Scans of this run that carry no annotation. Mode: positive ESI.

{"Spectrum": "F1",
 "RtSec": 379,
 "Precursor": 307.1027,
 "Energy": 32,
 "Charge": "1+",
 "mz": [86.0963, 149.0687, 158.0198, 160.0357, 216.0005, 216.0482, 307.1029],
 "rel_int": [2, 3, 7, 5, 2, 34, 100]}

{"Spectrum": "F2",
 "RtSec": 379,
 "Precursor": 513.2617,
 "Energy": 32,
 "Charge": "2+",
 "mz": [72.0809, 84.0446, 86.0965, 110.0715, 112.0870, 130.0660, 159.0921, 195.0865, 213.0983, 241.0825, 415.1933, 448.7388, 461.7479, 475.7456, 476.2459, 504.2595, 504.7556, 513.2624, 686.3635, 714.3586, 785.4282, 813.4279, 814.4151],
 "rel_int": [10, 5, 4, 100, 5, 5, 10, 5, 34, 5, 9, 5, 7, 9, 4, 8, 6, 86, 4, 9, 10, 15, 5]}

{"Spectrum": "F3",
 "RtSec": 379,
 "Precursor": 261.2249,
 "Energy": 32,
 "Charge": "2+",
 "mz": [58.0654, 84.0809, 112.1122, 201.1814, 215.1767, 224.1827, 252.2066, 252.7115, 253.2133, 261.2258, 376.2846, 393.3109, 394.3129, 464.3881],
 "rel_int": [22, 22, 24, 6, 9, 10, 13, 100, 28, 59, 5, 24, 5, 8]}

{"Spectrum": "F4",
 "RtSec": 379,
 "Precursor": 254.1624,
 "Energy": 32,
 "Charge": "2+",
 "mz": [69.0701, 70.0653, 81.0698, 112.0874, 114.1025, 123.0925, 132.0800, 133.0880, 145.0860, 158.1135, 165.1196, 167.1181, 167.6197, 180.1080, 187.1154, 189.1144, 194.1211, 214.1571, 214.6589, 223.1627, 223.6636, 227.1457, 236.0977, 236.1520, 236.6543, 245.1573, 245.6587],
 "rel_int": [6, 10, 5, 6, 10, 6, 5, 4, 6, 18, 4, 23, 5, 13, 5, 6, 4, 52, 8, 35, 4, 8, 5, 100, 25, 66, 16]}

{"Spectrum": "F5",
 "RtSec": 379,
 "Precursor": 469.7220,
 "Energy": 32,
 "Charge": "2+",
 "mz": [70.0651, 84.0444, 84.0807, 86.0966, 101.0712, 102.0548, 106.0509, 110.0715, 120.0809, 121.0842, 129.1024, 130.0503, 147.0775, 195.0826, 201.1275, 209.1395, 216.0986, 235.1195, 249.1002, 297.1873, 315.1956, 333.2066, 378.1449, 442.7079, 452.2208, 460.2784, 465.4451, 570.2156],
 "rel_int": [31, 61, 39, 16, 13, 27, 10, 100, 88, 9, 58, 11, 8, 10, 9, 9, 7, 12, 8, 25, 35, 16, 10, 12, 8, 19, 7, 27]}

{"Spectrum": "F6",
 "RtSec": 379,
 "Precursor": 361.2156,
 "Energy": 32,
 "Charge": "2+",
 "mz": [69.0707, 70.0649, 84.0442, 86.0961, 110.0714, 130.0654, 131.0706, 156.0756, 159.0906, 183.1143, 185.1030, 198.5821, 201.1225, 224.0870, 247.0899, 247.5909, 302.7694, 303.6305, 304.1310, 319.0998, 320.1372, 320.4713, 352.2072, 354.4795, 354.8187, 361.2188, 369.2014, 493.1730],
 "rel_int": [8, 29, 12, 31, 100, 48, 8, 9, 9, 7, 14, 9, 25, 8, 45, 12, 11, 21, 12, 9, 34, 15, 26, 10, 12, 65, 16, 15]}

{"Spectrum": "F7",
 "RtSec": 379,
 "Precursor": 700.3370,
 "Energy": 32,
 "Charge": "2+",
 "mz": [101.0712, 102.0547, 110.0717, 129.1023, 130.0508, 136.0761, 142.0860, 147.0759, 185.1646, 187.1088, 187.1443, 197.1297, 215.1400, 216.0976, 223.1082, 241.0813, 251.1017, 310.2119, 590.9460, 591.2815, 628.3017, 628.6361, 694.3117, 700.3277, 704.3193, 885.4361, 885.9283, 886.3911],
 "rel_int": [29, 12, 83, 48, 17, 55, 12, 25, 11, 11, 31, 26, 26, 13, 74, 12, 25, 17, 11, 11, 12, 12, 15, 100, 18, 44, 43, 28]}

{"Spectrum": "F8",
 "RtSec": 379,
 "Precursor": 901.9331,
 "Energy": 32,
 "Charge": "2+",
 "mz": [129.1023, 136.0753, 138.0549, 156.0780, 185.0931, 185.1669, 224.1054, 235.1423, 263.1382, 301.1544, 302.7865, 311.1385, 469.2560, 544.2349, 553.2745, 654.3281, 733.3642, 768.3409, 774.3656, 789.8713, 887.1086, 887.4170, 887.7573, 888.0911, 888.4328, 896.4207, 896.7632, 897.1353],
 "rel_int": [52, 68, 27, 100, 39, 24, 17, 24, 18, 20, 28, 21, 17, 22, 28, 35, 18, 18, 18, 20, 70, 49, 34, 27, 66, 35, 26, 42]}

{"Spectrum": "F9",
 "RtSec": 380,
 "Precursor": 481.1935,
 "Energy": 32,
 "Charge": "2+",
 "mz": [70.0653, 72.0810, 84.0444, 84.0809, 86.0963, 101.0711, 102.0552, 110.0714, 115.0505, 129.1022, 157.0612, 187.1091, 195.0844, 232.1411, 352.1936, 360.2345, 361.1551, 442.2458, 443.2360, 474.5858, 474.9052, 537.4815, 537.6819, 556.8884, 557.0866, 557.2888, 560.2935, 703.3669],
 "rel_int": [26, 42, 56, 92, 18, 17, 18, 100, 13, 49, 15, 20, 12, 15, 13, 13, 20, 13, 14, 22, 16, 24, 17, 32, 25, 16, 14, 12]}

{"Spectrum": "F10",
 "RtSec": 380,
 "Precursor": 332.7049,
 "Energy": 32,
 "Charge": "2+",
 "mz": [70.0651, 81.0694, 86.0962, 110.0714, 112.0875, 115.0508, 147.5879, 155.1189, 156.0768, 156.5931, 175.1197, 183.1125, 289.6483, 291.6943, 294.1685, 301.0878, 305.6918, 306.1922, 312.1794, 313.1798, 314.6940, 315.1946, 319.0953, 323.7010, 323.7792, 324.2034, 332.7035, 455.2236],
 "rel_int": [19, 12, 18, 58, 12, 14, 11, 25, 71, 21, 30, 40, 13, 17, 16, 20, 40, 19, 23, 16, 58, 48, 29, 88, 11, 32, 100, 20]}

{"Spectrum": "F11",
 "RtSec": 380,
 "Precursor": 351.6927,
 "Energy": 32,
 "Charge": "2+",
 "mz": [70.0656, 72.0808, 84.0449, 86.0964, 101.0719, 110.0715, 130.0493, 138.0671, 147.0771, 166.0609, 178.1349, 201.1239, 209.1029, 223.1552, 234.1248, 251.1496, 284.1361, 295.1414, 297.1860, 306.1601, 315.1956, 333.2064, 351.6917, 452.2255, 453.2263],
 "rel_int": [8, 17, 10, 43, 5, 100, 12, 5, 15, 12, 10, 16, 8, 7, 10, 25, 14, 6, 9, 9, 18, 6, 10, 25, 5]}

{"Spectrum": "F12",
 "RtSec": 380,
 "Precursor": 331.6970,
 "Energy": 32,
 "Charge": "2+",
 "mz": [70.0656, 110.0719, 112.0877, 126.8931, 156.5931, 175.1194, 211.8061, 297.1849, 312.1766, 313.1794, 313.2683, 322.6925, 331.6975],
 "rel_int": [10, 20, 11, 10, 38, 38, 9, 14, 100, 18, 11, 19, 18]}

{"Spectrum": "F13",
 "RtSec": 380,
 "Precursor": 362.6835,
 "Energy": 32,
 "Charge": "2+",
 "mz": [70.0649, 85.0283, 86.0966, 110.0719, 120.0814, 141.9946, 142.3361, 176.0168, 249.1250, 269.2464, 335.0702, 345.4354, 385.7134],
 "rel_int": [43, 56, 41, 56, 69, 26, 24, 57, 41, 30, 100, 26, 27]}

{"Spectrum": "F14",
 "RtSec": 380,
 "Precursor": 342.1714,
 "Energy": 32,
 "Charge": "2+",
 "mz": [84.0452, 86.0964, 88.0399, 110.0714, 141.1029, 156.0769, 156.1026, 159.0920, 183.1147, 201.1233, 202.1258, 213.0971, 229.1190, 269.1626, 302.8036, 334.6795, 397.1846, 455.2263, 456.2343],
 "rel_int": [4, 50, 6, 46, 9, 82, 9, 9, 9, 100, 5, 12, 8, 10, 4, 4, 9, 31, 4]}

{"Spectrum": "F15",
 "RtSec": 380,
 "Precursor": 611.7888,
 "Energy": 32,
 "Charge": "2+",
 "mz": [86.0965, 101.0710, 110.0715, 119.0816, 129.1023, 136.0758, 156.0771, 201.1235, 229.1179, 230.1145, 245.0766, 280.1286, 298.1398, 326.1339, 397.2097, 449.2272, 498.7581, 570.2693, 611.7901, 669.3312, 691.7116, 697.3777, 734.3890, 734.7225, 798.3765, 801.9017, 897.4487, 1067.5203],
 "rel_int": [33, 11, 52, 12, 12, 10, 30, 16, 9, 10, 8, 6, 16, 9, 6, 6, 7, 6, 100, 9, 6, 5, 11, 11, 10, 6, 6, 6]}

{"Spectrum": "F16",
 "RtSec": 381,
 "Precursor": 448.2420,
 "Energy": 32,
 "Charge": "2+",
 "mz": [72.0809, 84.0809, 86.0962, 88.0390, 110.0715, 129.1028, 130.0651, 134.0442, 159.0917, 195.0870, 213.0986, 251.1136, 269.1259, 270.1591, 286.1512, 397.2295, 411.2207, 439.7308, 448.2427, 462.3047, 557.3185, 585.3231, 656.3914, 684.3798],
 "rel_int": [9, 22, 6, 5, 100, 20, 5, 8, 10, 6, 26, 4, 10, 5, 10, 10, 11, 8, 75, 12, 5, 10, 13, 18]}

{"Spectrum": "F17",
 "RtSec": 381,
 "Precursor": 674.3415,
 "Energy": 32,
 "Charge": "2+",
 "mz": [101.0713, 102.0555, 110.0716, 129.1024, 130.0492, 136.0763, 147.0765, 157.0977, 185.1661, 186.1234, 187.1449, 216.0990, 226.0822, 234.1083, 240.1346, 244.0933, 456.1667, 490.2660, 634.3206, 634.8325, 638.3449, 652.3486, 652.8477, 667.9960, 668.3215, 674.3332, 1001.4676, 1001.9786],
 "rel_int": [21, 10, 47, 92, 24, 21, 37, 9, 14, 17, 11, 9, 10, 16, 11, 11, 8, 9, 9, 10, 14, 100, 49, 26, 11, 51, 10, 9]}

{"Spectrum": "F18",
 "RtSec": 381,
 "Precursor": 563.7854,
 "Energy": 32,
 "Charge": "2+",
 "mz": [84.0445, 86.0965, 110.0714, 130.0656, 159.0927, 195.0875, 203.1026, 213.0982, 231.0974, 269.1240, 448.7398, 512.2734, 516.2429, 526.2701, 563.7859, 815.4071, 886.4786, 914.4741, 915.4737],
 "rel_int": [7, 7, 100, 6, 8, 5, 8, 40, 7, 4, 5, 5, 6, 8, 75, 7, 8, 11, 4]}

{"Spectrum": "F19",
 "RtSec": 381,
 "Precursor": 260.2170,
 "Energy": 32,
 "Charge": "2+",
 "mz": [58.0653, 70.0648, 84.0809, 85.0285, 86.0967, 99.0800, 112.1120, 132.1022, 183.9136, 185.9299, 187.1082, 201.1130, 203.9406, 213.9205, 213.9607, 214.1697, 219.8719, 227.9388, 231.9701, 251.7043, 251.7596, 252.2042, 252.7146, 260.2173, 346.7291, 391.2979, 461.3027, 462.3595],
 "rel_int": [23, 5, 30, 32, 10, 7, 34, 5, 13, 6, 5, 13, 8, 6, 12, 17, 6, 12, 6, 100, 9, 28, 10, 41, 5, 29, 14, 9]}

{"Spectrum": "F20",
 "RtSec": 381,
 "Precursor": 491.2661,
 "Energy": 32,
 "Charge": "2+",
 "mz": [70.0655, 72.0812, 84.0447, 84.0809, 86.0965, 87.0566, 101.0714, 102.0555, 110.0714, 120.0643, 120.0814, 129.1018, 136.0765, 144.3171, 173.1284, 195.0834, 201.1254, 240.1346, 249.1591, 302.7899, 341.1978, 484.8993, 491.2639, 526.2666, 590.8392, 604.8177, 678.3597, 705.3743],
 "rel_int": [46, 13, 51, 46, 100, 8, 30, 18, 74, 10, 40, 46, 31, 8, 74, 9, 34, 8, 15, 13, 10, 9, 19, 10, 9, 12, 18, 12]}

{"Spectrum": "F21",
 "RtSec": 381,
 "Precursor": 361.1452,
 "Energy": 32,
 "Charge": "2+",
 "mz": [68.9545, 69.6587, 70.0648, 80.8872, 84.0444, 86.0964, 102.0540, 110.0712, 119.1150, 141.0664, 150.8474, 169.9930, 213.0984, 247.0895, 409.6230, 691.6241],
 "rel_int": [22, 20, 34, 17, 29, 30, 20, 100, 20, 30, 18, 18, 32, 20, 19, 22]}

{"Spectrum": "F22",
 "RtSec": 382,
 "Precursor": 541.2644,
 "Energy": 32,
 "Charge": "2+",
 "mz": [84.0445, 84.0808, 86.0965, 87.1003, 101.0711, 102.0551, 129.1023, 131.1184, 133.0608, 140.0698, 185.0906, 185.1649, 186.1679, 203.1013, 213.1593, 226.1207, 231.0978, 241.0820, 259.0923, 519.7841, 606.9958, 637.6661, 637.9921, 643.3387, 643.6649, 643.9965, 644.3311, 909.9694],
 "rel_int": [37, 30, 100, 11, 24, 24, 58, 9, 14, 17, 10, 68, 16, 12, 23, 9, 16, 10, 11, 12, 12, 11, 15, 12, 45, 41, 18, 10]}

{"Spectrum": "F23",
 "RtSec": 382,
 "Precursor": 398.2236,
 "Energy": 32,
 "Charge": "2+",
 "mz": [70.0653, 110.0712, 116.0702, 126.0547, 132.5902, 167.1179, 181.1155, 195.1132, 213.1236, 229.6408, 243.6392, 244.1410, 264.1715, 292.1652, 292.6676, 361.2245, 389.2188, 390.2185, 486.2689, 583.3246],
 "rel_int": [100, 4, 5, 9, 6, 5, 20, 28, 33, 6, 65, 13, 4, 37, 4, 6, 51, 6, 8, 5]}

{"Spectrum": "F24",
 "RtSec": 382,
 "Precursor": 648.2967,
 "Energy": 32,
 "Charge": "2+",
 "mz": [101.0711, 110.0715, 129.1024, 132.1019, 201.1237, 229.1186, 245.1864, 256.1281, 298.1405, 343.1595, 595.7778, 639.2926, 648.2987, 733.7192, 734.0472, 739.7191, 740.0517, 740.3824, 745.3908, 745.7273, 773.4067, 776.3984, 776.7322, 777.0659, 782.4022, 782.7377, 783.0715, 783.4070],
 "rel_int": [25, 87, 17, 18, 48, 11, 8, 8, 10, 9, 8, 12, 100, 8, 8, 18, 18, 9, 10, 10, 8, 13, 18, 12, 28, 37, 23, 9]}

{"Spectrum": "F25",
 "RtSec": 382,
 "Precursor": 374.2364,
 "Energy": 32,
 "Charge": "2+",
 "mz": [84.0808, 86.0964, 88.0393, 110.0711, 129.1026, 130.0855, 147.1134, 166.0617, 223.1552, 231.1155, 234.1231, 251.1496, 284.1703, 297.1833, 299.6757, 315.1945, 333.2081, 356.2231, 365.2319, 365.7340, 374.2398, 397.2555, 424.2578, 442.2689, 460.2956, 601.3701, 616.3392, 623.9367],
 "rel_int": [38, 68, 9, 47, 14, 17, 23, 11, 10, 11, 8, 36, 13, 9, 8, 33, 13, 23, 55, 16, 100, 38, 13, 14, 8, 12, 9, 8]}

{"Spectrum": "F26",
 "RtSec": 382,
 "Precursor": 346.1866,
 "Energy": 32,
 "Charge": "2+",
 "mz": [64.4266, 75.0549, 84.0444, 101.0710, 110.0718, 156.0769, 157.1023, 195.1148, 220.1179, 221.1030, 249.0979, 267.1086, 291.1510, 297.1828, 306.1171, 310.6560, 315.1980, 319.6617, 324.1302, 328.6736, 333.2032, 337.1797, 341.1610, 488.2758],
 "rel_int": [10, 12, 28, 13, 77, 100, 11, 12, 13, 31, 42, 45, 16, 46, 11, 13, 71, 42, 35, 34, 30, 25, 21, 15]}

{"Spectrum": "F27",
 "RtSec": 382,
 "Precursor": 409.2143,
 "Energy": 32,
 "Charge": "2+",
 "mz": [70.0653, 98.0602, 110.0718, 126.0550, 167.1186, 195.1148, 213.1243, 312.1623, 360.6881, 361.1860, 407.2298, 409.2153, 429.2092, 526.2645, 623.3162, 624.3188, 720.3675, 721.3677],
 "rel_int": [100, 23, 6, 30, 6, 15, 4, 13, 52, 17, 5, 87, 10, 21, 41, 9, 16, 4]}

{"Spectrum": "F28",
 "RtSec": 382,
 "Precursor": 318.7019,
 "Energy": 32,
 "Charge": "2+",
 "mz": [84.0809, 110.0714, 128.0702, 129.1025, 130.0857, 147.1139, 155.0918, 156.0765, 159.1170, 176.1077, 202.8730, 218.8692, 220.8816, 248.1532, 266.1613, 270.6618, 284.1711, 291.6850, 292.1888, 299.1992, 300.6907, 301.1934, 309.6969, 310.1986, 318.7019, 426.2767, 444.2866, 462.2913],
 "rel_int": [49, 54, 8, 14, 7, 7, 5, 11, 7, 4, 4, 4, 5, 3, 12, 5, 21, 17, 6, 11, 22, 9, 28, 8, 100, 6, 6, 4]}

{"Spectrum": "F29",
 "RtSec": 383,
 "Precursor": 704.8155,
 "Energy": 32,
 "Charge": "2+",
 "mz": [101.0710, 110.0716, 126.0553, 129.1023, 132.1023, 138.0545, 144.0657, 168.0664, 186.0762, 201.1237, 204.0870, 209.1401, 229.1177, 237.1350, 245.1871, 251.1506, 735.0470, 735.3796, 760.0540, 802.7358, 803.0739, 803.4196, 814.3978, 856.7506, 857.0930, 857.4265, 1102.0518, 1102.5636],
 "rel_int": [25, 100, 44, 24, 26, 36, 36, 10, 34, 52, 28, 14, 8, 10, 15, 8, 9, 9, 12, 23, 28, 12, 8, 14, 17, 12, 17, 13]}

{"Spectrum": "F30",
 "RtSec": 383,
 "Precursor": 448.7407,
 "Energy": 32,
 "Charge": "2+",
 "mz": [72.0808, 86.0966, 110.0715, 159.0913, 213.0985, 251.1132, 269.1262, 286.1500, 397.2260, 411.2251, 448.7409, 557.3200, 585.3123, 656.3887, 684.3834],
 "rel_int": [10, 7, 100, 8, 23, 4, 11, 9, 7, 8, 69, 5, 9, 11, 15]}

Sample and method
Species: Homo sapiens
Acquired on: Thermo Q Exactive HF-X Orbitrap
Study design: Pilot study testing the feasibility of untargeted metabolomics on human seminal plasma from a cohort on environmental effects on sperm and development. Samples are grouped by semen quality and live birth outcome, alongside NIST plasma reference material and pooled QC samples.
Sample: material: seminal plasma; clinical group: low semen quality; birth outcome: Live birth; seminal quality: LSQ
Data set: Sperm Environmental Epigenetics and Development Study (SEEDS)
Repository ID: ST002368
